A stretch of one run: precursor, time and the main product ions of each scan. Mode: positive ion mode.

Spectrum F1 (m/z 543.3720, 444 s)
164.9310 ... 460; 188.9457 ... 470; 220.9915 ... 509; 268.9466 ... 440; 329.1228 ... 450
365.1332 ... 440; 497.3591 ... 440; 509.1551 ... 509; 540.8704 ... 529; 541.3788 ... 999

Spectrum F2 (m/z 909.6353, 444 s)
185.0510 ... 656; 223.0953 ... 746; 295.2817 ... 626; 311.2902 ... 656; 371.1515 ... 626
392.2205 ... 731; 396.2909 ... 821; 399.2118 ... 999; 487.2071 ... 746; 842.8293 ... 686

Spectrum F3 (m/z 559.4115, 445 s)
140.1422 ... 295; 154.0272 ... 227; 184.8914 ... 221; 195.0569 ... 238; 301.2073 ... 999
303.2246 ... 221; 473.3311 ... 375; 478.3999 ... 221; 513.5615 ... 267; 553.2792 ... 363

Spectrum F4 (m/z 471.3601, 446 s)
123.0370 ... 105; 153.0580 ... 130; 171.8658 ... 93; 172.1104 ... 115; 173.1149 ... 130
209.0677 ... 108; 327.2207 ... 95; 343.2425 ... 103; 386.1779 ... 108; 471.3658 ... 999

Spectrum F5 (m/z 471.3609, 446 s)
116.0517 ... 183; 192.9915 ... 83; 226.1577 ... 81; 372.2604 ... 78; 447.3974 ... 85
450.8138 ... 103; 456.9919 ... 89; 462.3638 ... 94; 463.7861 ... 85; 471.3671 ... 999

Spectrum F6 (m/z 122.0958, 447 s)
100.9522 ... 206; 106.0636 ... 369; 107.0777 ... 576; 108.0789 ... 999

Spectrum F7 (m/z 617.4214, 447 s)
151.0112 ... 380; 175.9496 ... 348; 186.9540 ... 374; 240.9653 ... 367; 249.0341 ... 335
307.3278 ... 335; 409.1486 ... 535; 577.3344 ... 470; 579.3171 ... 496; 617.4139 ... 999

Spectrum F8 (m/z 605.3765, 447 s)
178.1131 ... 315; 247.1344 ... 255; 294.0790 ... 329; 299.2485 ... 288; 313.2597 ... 261
372.8174 ... 295; 392.9106 ... 255; 537.3994 ... 999; 538.4037 ... 416; 603.4375 ... 309

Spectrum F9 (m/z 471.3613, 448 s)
125.0919 ... 917; 133.0800 ... 606; 172.1174 ... 999; 186.0404 ... 639; 189.7864 ... 753
202.9004 ... 655; 237.8737 ... 688; 252.8805 ... 770; 401.3140 ... 786; 469.4005 ... 704

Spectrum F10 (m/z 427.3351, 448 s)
173.0470 ... 115; 183.9452 ... 125; 216.9741 ... 121; 223.1000 ... 109; 247.2750 ... 106
298.9695 ... 118; 311.2956 ... 176; 414.5067 ... 112; 422.3395 ... 149; 427.3415 ... 999

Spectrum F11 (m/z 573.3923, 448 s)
182.7944 ... 251; 197.1330 ... 214; 240.9550 ... 292; 301.2174 ... 196; 389.3559 ... 210
505.3132 ... 278; 541.9935 ... 260; 570.9163 ... 196; 571.4157 ... 347; 573.3953 ... 999

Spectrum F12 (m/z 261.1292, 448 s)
200.0669 ... 880; 218.0925 ... 999; 245.1265 ... 309

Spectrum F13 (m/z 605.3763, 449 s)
179.0039 ... 166; 369.2136 ... 166; 371.1704 ... 166; 489.3177 ... 166; 537.3952 ... 999
538.3942 ... 252; 540.4285 ... 199; 583.8764 ... 211; 584.4970 ... 223; 603.4208 ... 447

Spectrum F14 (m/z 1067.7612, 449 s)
320.8646 ... 190; 537.3956 ... 327; 550.4265 ... 217; 552.4237 ... 230; 553.2715 ... 217
553.3690 ... 999; 554.3718 ... 632; 555.3758 ... 442; 556.3726 ... 256; 556.5088 ... 195

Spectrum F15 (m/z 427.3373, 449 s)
148.1073 ... 144; 238.1285 ... 162; 311.2981 ... 198; 312.2984 ... 102; 324.3228 ... 120
364.0991 ... 123; 379.1538 ... 135; 385.1962 ... 105; 397.2101 ... 147; 427.3391 ... 999

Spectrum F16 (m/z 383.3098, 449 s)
202.8607 ... 377; 212.2159 ... 349; 242.0821 ... 500; 257.1149 ... 877; 275.1341 ... 349
285.1200 ... 358; 324.3194 ... 481; 344.9033 ... 434; 381.2066 ... 415; 383.3103 ... 999

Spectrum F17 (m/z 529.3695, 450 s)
115.0244 ... 441; 151.9713 ... 209; 226.9543 ... 222; 298.2574 ... 231; 342.2729 ... 209
342.3097 ... 270; 349.1596 ... 209; 370.3539 ... 240; 482.3771 ... 305; 529.3723 ... 999

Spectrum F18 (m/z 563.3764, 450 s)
109.1075 ... 155; 140.1514 ... 204; 158.9691 ... 151; 183.0527 ... 181; 282.2777 ... 155
431.1129 ... 173; 503.4223 ... 158; 560.4245 ... 155; 561.3953 ... 350; 563.3771 ... 999

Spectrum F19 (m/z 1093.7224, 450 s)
186.9509 ... 358; 226.9603 ... 641; 294.2596 ... 484; 409.1519 ... 547; 411.1509 ... 521
430.6709 ... 327; 577.3340 ... 999; 578.3093 ... 339; 579.3431 ... 672; 580.3228 ... 383

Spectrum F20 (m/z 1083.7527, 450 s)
184.0963 ... 178; 294.9668 ... 134; 338.1942 ... 125; 342.7370 ... 134; 446.8498 ... 192
537.3942 ... 999; 538.4099 ... 294; 539.3986 ... 160; 564.7506 ... 128; 569.3784 ... 402

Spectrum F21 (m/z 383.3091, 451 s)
95.0849 ... 392; 104.9751 ... 364; 142.0690 ... 486; 164.9724 ... 401; 206.0855 ... 392
242.0776 ... 663; 257.1090 ... 999; 258.1140 ... 794; 303.1207 ... 392; 329.1425 ... 355

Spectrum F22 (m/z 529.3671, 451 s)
107.9631 ... 381; 133.0343 ... 323; 143.0132 ... 251; 158.9647 ... 302; 178.1106 ... 316
287.2354 ... 280; 295.0084 ... 266; 305.1442 ... 295; 348.1717 ... 295; 529.3701 ... 999

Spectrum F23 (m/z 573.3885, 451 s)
108.0479 ... 703; 178.9323 ... 740; 205.9027 ... 999; 235.1530 ... 832; 240.9606 ... 703
255.0344 ... 777; 463.3879 ... 703; 563.6549 ... 796; 570.7126 ... 703; 571.3564 ... 814

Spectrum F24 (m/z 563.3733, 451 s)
153.9630 ... 244; 184.8875 ... 253; 242.8481 ... 183; 281.2960 ... 366; 317.9803 ... 231
376.3461 ... 183; 499.1010 ... 209; 560.3757 ... 179; 561.4022 ... 388; 563.3699 ... 999

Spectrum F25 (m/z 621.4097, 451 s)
168.9451 ... 655; 186.9493 ... 611; 240.9592 ... 766; 242.9583 ... 777; 577.3281 ... 999
578.3381 ... 755; 578.3473 ... 577; 579.3010 ... 655; 618.4328 ... 644; 619.4360 ... 899

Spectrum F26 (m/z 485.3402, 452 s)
116.0545 ... 767; 175.1111 ... 946; 210.7631 ... 553; 226.2535 ... 696; 244.7591 ... 517
279.8056 ... 999; 285.1006 ... 767; 439.3288 ... 678; 441.1009 ... 553; 483.4102 ... 767

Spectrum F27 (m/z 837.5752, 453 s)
121.9576 ... 435; 233.1914 ... 387; 242.9390 ... 330; 321.1252 ... 354; 325.2075 ... 427
362.9283 ... 395; 430.9234 ... 370; 501.7185 ... 354; 540.4058 ... 387; 837.5859 ... 999

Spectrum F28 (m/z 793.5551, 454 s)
234.0124 ... 265; 277.1515 ... 238; 277.1803 ... 254; 316.8271 ... 232; 320.8643 ... 221
417.2541 ... 221; 537.3985 ... 389; 721.5307 ... 227; 792.0089 ... 227; 793.5603 ... 999

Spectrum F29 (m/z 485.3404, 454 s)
184.8910 ... 868; 216.9182 ... 704; 222.0279 ... 639; 235.2135 ... 229; 384.0290 ... 344
404.3580 ... 999; 442.3216 ... 491; 448.7196 ... 508; 483.2912 ... 475; 483.3568 ... 311

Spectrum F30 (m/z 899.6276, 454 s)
243.9343 ... 146; 306.9122 ... 149; 320.8608 ... 143; 385.1792 ... 216; 388.3508 ... 137
389.3477 ... 143; 537.3976 ... 999; 538.4016 ... 468; 539.3900 ... 367; 562.1803 ... 155

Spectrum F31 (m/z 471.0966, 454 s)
105.0381 ... 550; 116.0500 ... 357; 117.0492 ... 306; 172.1194 ... 999; 182.9073 ... 336
195.9832 ... 336; 202.9626 ... 275; 204.8554 ... 601; 324.2637 ... 459; 469.3526 ... 336

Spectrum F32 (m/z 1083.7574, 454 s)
226.9545 ... 301; 288.9305 ... 127; 439.6884 ... 134; 533.0643 ... 134; 537.3992 ... 999
538.4050 ... 215; 539.3972 ... 158; 569.3670 ... 227; 570.3748 ... 108; 580.8357 ... 120

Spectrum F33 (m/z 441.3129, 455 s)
129.9872 ... 842; 136.1141 ... 705; 141.9550 ... 705; 324.3250 ... 842; 336.1333 ... 784
370.7181 ... 999; 381.2690 ... 764; 382.1284 ... 666; 401.7891 ... 627; 412.2770 ... 607

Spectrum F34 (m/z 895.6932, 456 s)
227.2180 ... 42; 242.9191 ... 41; 296.8637 ... 46; 334.8901 ... 49; 532.5825 ... 52
537.3959 ... 999; 538.3979 ... 214; 539.3961 ... 123; 540.3896 ... 55; 879.5938 ... 42

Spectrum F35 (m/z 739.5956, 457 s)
123.1187 ... 218; 148.9444 ... 223; 184.8946 ... 263; 197.1444 ... 232; 240.7558 ... 254
381.2980 ... 999; 382.3071 ... 586; 384.3106 ... 227; 385.2337 ... 495; 737.4969 ... 799

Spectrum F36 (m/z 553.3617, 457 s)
165.0055 ... 346; 227.2005 ... 377; 298.3575 ... 392; 299.3484 ... 361; 313.1840 ... 430
357.1303 ... 353; 475.2229 ... 415; 550.6233 ... 446; 551.3684 ... 369; 551.6263 ... 999

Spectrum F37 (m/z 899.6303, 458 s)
264.9501 ... 49; 327.8400 ... 45; 380.4341 ... 41; 386.2430 ... 42; 410.0333 ... 44
537.3963 ... 999; 538.4007 ... 306; 539.3950 ... 185; 540.3857 ... 58; 636.3080 ... 48

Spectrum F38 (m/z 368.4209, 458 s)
109.1013 ... 682; 232.9964 ... 616; 253.1053 ... 999; 259.8145 ... 915; 283.2753 ... 782
300.1408 ... 500; 325.3438 ... 616; 341.2025 ... 583; 363.8601 ... 682; 366.7283 ... 466

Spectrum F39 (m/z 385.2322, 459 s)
95.0769 ... 279; 186.1272 ... 208; 242.0863 ... 208; 257.1046 ... 999; 258.1133 ... 885
275.1141 ... 511; 285.1069 ... 204; 305.1053 ... 208; 324.3261 ... 251; 385.2351 ... 251

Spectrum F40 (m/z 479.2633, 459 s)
116.0565 ... 112; 123.0765 ... 112; 167.9198 ... 109; 301.2172 ... 118; 308.2387 ... 121
331.9062 ... 121; 339.1721 ... 154; 339.8028 ... 139; 477.3852 ... 151; 479.2678 ... 999

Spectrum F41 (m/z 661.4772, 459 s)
158.9616 ... 999; 216.9241 ... 848; 224.0283 ... 886; 252.9088 ... 829; 265.9713 ... 829
346.8872 ... 810; 382.3304 ... 810; 450.0951 ... 810; 659.7439 ... 810; 659.8819 ... 829

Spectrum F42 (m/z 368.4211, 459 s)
150.0197 ... 200; 158.9164 ... 161; 184.8911 ... 258; 205.2231 ... 188; 282.2766 ... 158
311.1422 ... 161; 311.9572 ... 131; 333.4127 ... 181; 364.2812 ... 115; 368.4248 ... 999

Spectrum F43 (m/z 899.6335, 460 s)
129.9870 ... 171; 198.9479 ... 198; 441.2424 ... 183; 452.8227 ... 206; 535.2032 ... 194
537.4016 ... 999; 538.4016 ... 346; 539.4041 ... 210; 540.3818 ... 354; 697.7686 ... 183

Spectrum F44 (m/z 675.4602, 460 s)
104.1425 ... 161; 150.1023 ... 172; 184.8894 ... 206; 216.9270 ... 172; 415.3050 ... 158
460.3330 ... 158; 537.4021 ... 172; 539.4338 ... 175; 671.9771 ... 165; 675.4644 ... 999

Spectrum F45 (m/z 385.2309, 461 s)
122.0958 ... 143; 133.0316 ... 136; 242.0869 ... 310; 243.0903 ... 147; 256.1135 ... 136
257.1076 ... 999; 258.1094 ... 164; 276.1184 ... 126; 324.1380 ... 130; 372.1866 ... 228

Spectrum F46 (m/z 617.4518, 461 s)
219.0573 ... 126; 225.1316 ... 137; 240.9609 ... 335; 242.9608 ... 123; 329.1090 ... 178
364.9916 ... 132; 410.0607 ... 151; 537.4290 ... 140; 582.3327 ... 159; 617.4518 ... 999

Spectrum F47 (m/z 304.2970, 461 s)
181.9152 ... 386; 212.2374 ... 999; 213.2490 ... 386; 225.9446 ... 204; 237.9961 ... 500

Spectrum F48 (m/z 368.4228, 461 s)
199.9792 ... 157; 230.8686 ... 177; 238.2510 ... 185; 268.1567 ... 246; 322.3274 ... 145
324.3247 ... 165; 339.1864 ... 153; 356.1633 ... 141; 366.4074 ... 141; 368.4237 ... 999

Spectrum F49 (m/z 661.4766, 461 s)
184.8898 ... 559; 297.9374 ... 519; 353.2807 ... 599; 381.2178 ... 533; 414.7734 ... 559
422.1997 ... 586; 634.4655 ... 559; 658.4097 ... 533; 658.5884 ... 546; 661.4684 ... 999

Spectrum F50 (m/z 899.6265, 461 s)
167.1030 ... 130; 330.8951 ... 150; 371.2043 ... 144; 385.1761 ... 130; 537.3939 ... 999
538.4009 ... 374; 539.3802 ... 256; 540.4102 ... 174; 550.3462 ... 144; 638.3236 ... 139

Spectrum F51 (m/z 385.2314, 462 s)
164.9795 ... 182; 201.1067 ... 203; 242.0820 ... 251; 247.0525 ... 190; 256.1059 ... 186
257.1051 ... 999; 258.1102 ... 415; 275.1162 ... 346; 286.1023 ... 225; 324.3296 ... 212

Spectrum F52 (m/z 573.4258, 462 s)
158.9915 ... 129; 168.8752 ... 121; 210.0957 ... 121; 240.9683 ... 126; 301.1444 ... 118
315.2277 ... 116; 352.1407 ... 116; 540.8534 ... 137; 571.3596 ... 158; 573.4294 ... 999

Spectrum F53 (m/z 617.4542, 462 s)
117.0879 ... 530; 188.9534 ... 518; 242.9466 ... 770; 282.0701 ... 541; 309.3312 ... 541
329.1199 ... 590; 538.4307 ... 566; 614.0533 ... 530; 615.4548 ... 554; 617.4608 ... 999

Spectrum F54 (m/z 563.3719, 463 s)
129.9937 ... 201; 239.9160 ... 230; 265.0435 ... 184; 310.8366 ... 188; 350.9540 ... 171
408.7519 ... 222; 561.0055 ... 205; 561.3993 ... 836; 561.7034 ... 226; 563.3717 ... 999

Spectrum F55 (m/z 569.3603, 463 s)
210.1447 ... 605; 226.9469 ... 999; 325.1709 ... 818; 328.3477 ... 545; 328.7156 ... 681
457.6846 ... 575; 501.3385 ... 560; 537.3091 ... 651; 549.2123 ... 651; 566.4350 ... 560

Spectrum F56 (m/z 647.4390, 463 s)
130.1549 ... 458; 144.9272 ... 531; 156.9503 ... 468; 222.9570 ... 427; 239.9745 ... 510
243.0239 ... 552; 243.9403 ... 510; 561.4062 ... 739; 645.4465 ... 635; 647.4438 ... 999

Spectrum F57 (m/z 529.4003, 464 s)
140.1467 ... 101; 225.0782 ... 155; 257.2031 ... 77; 325.9686 ... 111; 358.1536 ... 95
399.4108 ... 101; 464.3774 ... 117; 483.3747 ... 105; 520.0307 ... 101; 529.4037 ... 999

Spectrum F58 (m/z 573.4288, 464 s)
218.9221 ... 183; 236.8342 ... 192; 289.1676 ... 220; 355.3792 ... 234; 379.1422 ... 192
385.2041 ... 206; 403.2384 ... 243; 460.9911 ... 183; 557.5985 ... 188; 573.4315 ... 999

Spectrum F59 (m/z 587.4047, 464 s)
158.9692 ... 124; 184.8920 ... 213; 309.3275 ... 124; 346.7984 ... 118; 433.9028 ... 141
465.0295 ... 121; 468.2368 ... 127; 518.3392 ... 127; 584.8953 ... 141; 587.4103 ... 999

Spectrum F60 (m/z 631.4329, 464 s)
169.0617 ... 370; 175.0030 ... 496; 184.8873 ... 355; 224.7439 ... 444; 362.2141 ... 355
387.2458 ... 340; 393.3482 ... 444; 539.0043 ... 355; 572.5009 ... 348; 631.4277 ... 999

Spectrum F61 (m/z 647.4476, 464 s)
116.0458 ... 178; 142.9407 ... 185; 310.3074 ... 150; 343.2568 ... 168; 361.2375 ... 154
423.1866 ... 150; 535.3272 ... 171; 537.3127 ... 171; 645.5201 ... 185; 647.4425 ... 999

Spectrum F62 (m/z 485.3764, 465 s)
141.1475 ... 910; 142.9384 ... 999; 174.0643 ... 887; 200.8362 ... 933; 304.7129 ... 887
372.1566 ... 865; 429.3216 ... 977; 437.2218 ... 977; 479.9112 ... 977; 483.6813 ... 910

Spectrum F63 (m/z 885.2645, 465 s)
116.0531 ... 223; 117.0523 ... 76; 172.1156 ... 527; 174.1132 ... 138; 471.1068 ... 300
472.1095 ... 242; 473.1036 ... 999; 474.1078 ... 511; 475.1017 ... 529; 476.1023 ... 160

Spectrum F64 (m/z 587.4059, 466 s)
122.0982 ... 735; 158.9655 ... 905; 175.0320 ... 716; 250.1723 ... 716; 255.2408 ... 999
455.1428 ... 811; 472.3027 ... 716; 493.3103 ... 999; 519.2693 ... 716; 548.3554 ... 830

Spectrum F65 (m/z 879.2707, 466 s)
116.0525 ... 151; 128.1433 ... 44; 172.1162 ... 531; 173.1205 ... 64; 286.0331 ... 72
471.1068 ... 999; 472.1074 ... 227; 473.1035 ... 746; 474.1082 ... 134; 475.1034 ... 91

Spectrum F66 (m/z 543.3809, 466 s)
105.0014 ... 150; 121.0689 ... 144; 135.0734 ... 172; 262.8418 ... 147; 315.9104 ... 204
318.9279 ... 147; 479.2178 ... 140; 540.8586 ... 140; 541.3447 ... 140; 543.3834 ... 999

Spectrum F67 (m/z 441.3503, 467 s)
135.1197 ... 999; 184.9019 ... 787; 185.8965 ... 787; 201.1069 ... 871; 273.1437 ... 935
274.1149 ... 871; 286.9954 ... 999; 371.1587 ... 935; 395.1185 ... 808; 401.2982 ... 765

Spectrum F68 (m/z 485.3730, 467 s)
180.9958 ... 865; 182.8992 ... 865; 186.0539 ... 865; 226.2562 ... 922; 297.2271 ... 768
308.9799 ... 768; 309.1930 ... 807; 406.2213 ... 999; 440.3482 ... 903; 483.3745 ... 768

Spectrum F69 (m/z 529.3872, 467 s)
141.1498 ... 979; 142.9407 ... 859; 143.0192 ... 779; 179.0331 ... 879; 184.8883 ... 779
207.0061 ... 999; 242.8538 ... 959; 386.1772 ... 820; 526.8288 ... 799; 527.4281 ... 979

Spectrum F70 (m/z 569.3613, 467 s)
129.9825 ... 261; 193.1212 ... 292; 226.9504 ... 453; 283.2717 ... 329; 301.0894 ... 354
360.7647 ... 310; 387.3946 ... 285; 402.4398 ... 292; 567.3075 ... 285; 567.3687 ... 999

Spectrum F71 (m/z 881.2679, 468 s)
116.0529 ... 280; 172.1163 ... 999; 173.1166 ... 112; 226.9541 ... 91; 286.0389 ... 129
471.1065 ... 647; 472.1114 ... 175; 473.1063 ... 541; 474.1096 ... 160; 475.0987 ... 159

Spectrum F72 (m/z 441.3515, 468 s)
159.0417 ... 221; 226.9570 ... 193; 266.1561 ... 193; 295.0656 ... 340; 371.1604 ... 210
391.1836 ... 199; 399.2551 ... 216; 439.2375 ... 250; 439.5212 ... 204; 441.3554 ... 999

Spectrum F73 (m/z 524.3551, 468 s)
176.8638 ... 130; 182.9017 ... 135; 270.3055 ... 132; 283.2685 ... 114; 357.1481 ... 122
373.1548 ... 108; 459.3808 ... 108; 521.3107 ... 137; 522.6019 ... 151; 524.3605 ... 999

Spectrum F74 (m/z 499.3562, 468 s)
122.0951 ... 111; 150.0293 ... 106; 157.0950 ... 136; 226.9605 ... 150; 253.8812 ... 96
297.1547 ... 104; 459.9483 ... 170; 496.3332 ... 106; 497.3811 ... 118; 499.3637 ... 999

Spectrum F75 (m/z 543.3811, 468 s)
171.1381 ... 937; 212.1663 ... 854; 225.8878 ... 728; 261.0473 ... 958; 268.8709 ... 812
283.2580 ... 770; 355.0674 ... 770; 424.3250 ... 832; 540.3490 ... 999; 541.4136 ... 750

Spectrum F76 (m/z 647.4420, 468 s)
172.1263 ... 504; 256.9666 ... 466; 347.7845 ... 562; 376.1597 ... 437; 438.2870 ... 514
459.3552 ... 475; 493.4111 ... 466; 496.2179 ... 456; 535.3228 ... 892; 647.4507 ... 999

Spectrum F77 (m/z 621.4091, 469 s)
116.1336 ... 307; 129.9820 ... 321; 240.9520 ... 335; 252.8706 ... 293; 259.2048 ... 314
264.1661 ... 342; 339.3661 ... 412; 427.3642 ... 363; 619.4235 ... 363; 621.4172 ... 999

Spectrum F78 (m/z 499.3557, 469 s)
132.9307 ... 192; 151.1516 ... 192; 158.9688 ... 222; 184.8811 ... 214; 226.9549 ... 349
230.1797 ... 192; 328.7843 ... 192; 385.2154 ... 188; 496.3067 ... 196; 499.3620 ... 999

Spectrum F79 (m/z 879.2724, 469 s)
116.0508 ... 320; 144.8482 ... 109; 172.1165 ... 601; 220.0778 ... 126; 226.9527 ... 237
337.7000 ... 107; 471.1088 ... 999; 472.1057 ... 343; 473.1004 ... 766; 475.1010 ... 256

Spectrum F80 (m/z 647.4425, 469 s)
155.1503 ... 251; 172.0350 ... 260; 252.8785 ... 209; 260.8224 ... 214; 387.1788 ... 302
390.0430 ... 223; 535.3239 ... 223; 535.3530 ... 400; 537.3351 ... 311; 647.4476 ... 999

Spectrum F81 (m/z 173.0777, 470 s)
104.0490 ... 504; 118.0698 ... 276; 130.0664 ... 333; 131.0534 ... 295; 155.0759 ... 457
157.0809 ... 999; 160.0940 ... 371; 170.9429 ... 266

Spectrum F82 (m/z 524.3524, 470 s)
184.8848 ... 999; 193.1570 ... 510; 216.0630 ... 479; 254.0621 ... 398; 270.3154 ... 550
283.2605 ... 907; 283.9384 ... 459; 308.1127 ... 387; 477.1892 ... 357; 521.2563 ... 377

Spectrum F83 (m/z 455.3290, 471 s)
95.0789 ... 175; 126.1022 ... 232; 171.0029 ... 194; 254.7321 ... 185; 284.0192 ... 185
315.1715 ... 175; 371.1587 ... 251; 411.2550 ... 189; 437.8376 ... 199; 455.3320 ... 999

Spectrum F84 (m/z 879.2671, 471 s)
116.0554 ... 222; 128.1460 ... 309; 172.1160 ... 528; 270.0193 ... 153; 284.8181 ... 106
364.7792 ... 118; 471.1087 ... 999; 473.1052 ... 702; 474.1018 ... 292; 538.4637 ... 114

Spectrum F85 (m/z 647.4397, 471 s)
213.0749 ... 386; 218.9279 ... 420; 290.1905 ... 462; 295.1548 ... 353; 302.1264 ... 361
371.1511 ... 361; 425.2197 ... 403; 478.2772 ... 369; 589.3706 ... 344; 647.4460 ... 999

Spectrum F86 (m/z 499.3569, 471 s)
158.9668 ... 155; 164.1040 ... 168; 168.8961 ... 241; 180.0489 ... 172; 226.9531 ... 340
233.1030 ... 194; 247.0434 ... 172; 273.0977 ... 168; 453.3312 ... 177; 499.3553 ... 999

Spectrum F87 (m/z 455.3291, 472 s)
122.0934 ... 219; 135.1174 ... 286; 173.0757 ... 231; 185.8883 ... 219; 186.1136 ... 360
311.1107 ... 238; 385.1844 ... 244; 387.2770 ... 250; 415.3132 ... 244; 455.3329 ... 999

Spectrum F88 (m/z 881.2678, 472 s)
116.0516 ... 187; 129.1466 ... 166; 172.1165 ... 628; 288.0348 ... 281; 471.1035 ... 999
472.1137 ... 534; 473.1041 ... 800; 474.1090 ... 432; 475.0958 ... 193; 476.6680 ... 154

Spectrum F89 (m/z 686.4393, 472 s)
158.9702 ... 140; 162.9104 ... 146; 169.0927 ... 140; 188.0055 ... 122; 221.1451 ... 170
329.2393 ... 143; 650.4372 ... 127; 683.4431 ... 125; 684.4178 ... 127; 686.4480 ... 999

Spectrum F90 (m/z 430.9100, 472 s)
158.9618 ... 423; 171.1200 ... 615; 182.8962 ... 403; 215.1163 ... 432; 311.3014 ... 999
312.3006 ... 519; 321.1212 ... 403; 390.2280 ... 432; 428.2991 ... 413; 429.3583 ... 423

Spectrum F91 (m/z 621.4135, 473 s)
116.0565 ... 156; 117.0901 ... 150; 216.9241 ... 144; 281.0584 ... 150; 311.2722 ... 159
352.9295 ... 162; 358.3531 ... 165; 618.4524 ... 156; 619.9047 ... 156; 621.4214 ... 999

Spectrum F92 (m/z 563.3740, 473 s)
120.9856 ... 195; 136.0049 ... 273; 158.9673 ... 273; 182.8912 ... 219; 197.0878 ... 322
205.7880 ... 210; 226.9546 ... 258; 310.3073 ... 210; 560.5017 ... 268; 563.3792 ... 999

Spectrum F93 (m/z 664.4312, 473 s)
144.0804 ... 108; 226.9525 ... 129; 247.2092 ... 98; 283.2615 ... 212; 311.2846 ... 119
495.2896 ... 83; 661.3883 ... 98; 661.4523 ... 93; 661.4847 ... 124; 664.4317 ... 999

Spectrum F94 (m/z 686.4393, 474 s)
184.8898 ... 547; 240.1105 ... 335; 265.9713 ... 308; 266.9980 ... 410; 271.0196 ... 301
311.2898 ... 376; 487.2416 ... 315; 620.4128 ... 356; 683.4431 ... 356; 686.4465 ... 999

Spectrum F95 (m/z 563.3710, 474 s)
174.9924 ... 217; 197.0919 ... 268; 280.0916 ... 254; 354.9140 ... 222; 386.1968 ... 259
445.3448 ... 227; 497.2254 ... 236; 561.3751 ... 301; 561.4100 ... 490; 563.3758 ... 999

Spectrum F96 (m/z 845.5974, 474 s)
119.8500 ... 705; 226.9619 ... 999; 243.0710 ... 564; 279.0883 ... 823; 280.0950 ... 964
311.0510 ... 599; 421.1826 ... 611; 604.4542 ... 881; 786.5932 ... 576; 845.5964 ... 835

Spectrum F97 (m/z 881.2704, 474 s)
116.0534 ... 210; 172.1151 ... 400; 226.9559 ... 221; 254.2336 ... 157; 365.1403 ... 157
393.2770 ... 149; 471.1065 ... 999; 472.1074 ... 232; 473.1090 ... 538; 474.1013 ... 243

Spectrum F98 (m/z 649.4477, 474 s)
152.1161 ... 422; 158.9641 ... 570; 173.0704 ... 422; 180.9637 ... 398; 218.0894 ... 398
218.9191 ... 492; 223.1058 ... 406; 275.1275 ... 772; 341.7465 ... 406; 647.4344 ... 999

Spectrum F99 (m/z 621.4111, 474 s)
175.0714 ... 272; 184.8938 ... 260; 244.1178 ... 266; 259.9233 ... 296; 268.8419 ... 272
282.9803 ... 266; 428.1632 ... 266; 619.4402 ... 349; 619.6335 ... 307; 621.4163 ... 999

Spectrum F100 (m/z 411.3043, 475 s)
159.0244 ... 799; 172.1162 ... 999; 188.0384 ... 815; 213.1244 ... 599; 223.0941 ... 876
227.1103 ... 538; 309.2776 ... 353; 340.2876 ... 522; 371.1604 ... 722; 371.1751 ... 938

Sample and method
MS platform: maXis
Method: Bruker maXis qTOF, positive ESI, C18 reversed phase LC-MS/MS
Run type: standard
Material: natural product library compound MLS001146633
Data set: NIH Natural Products Library
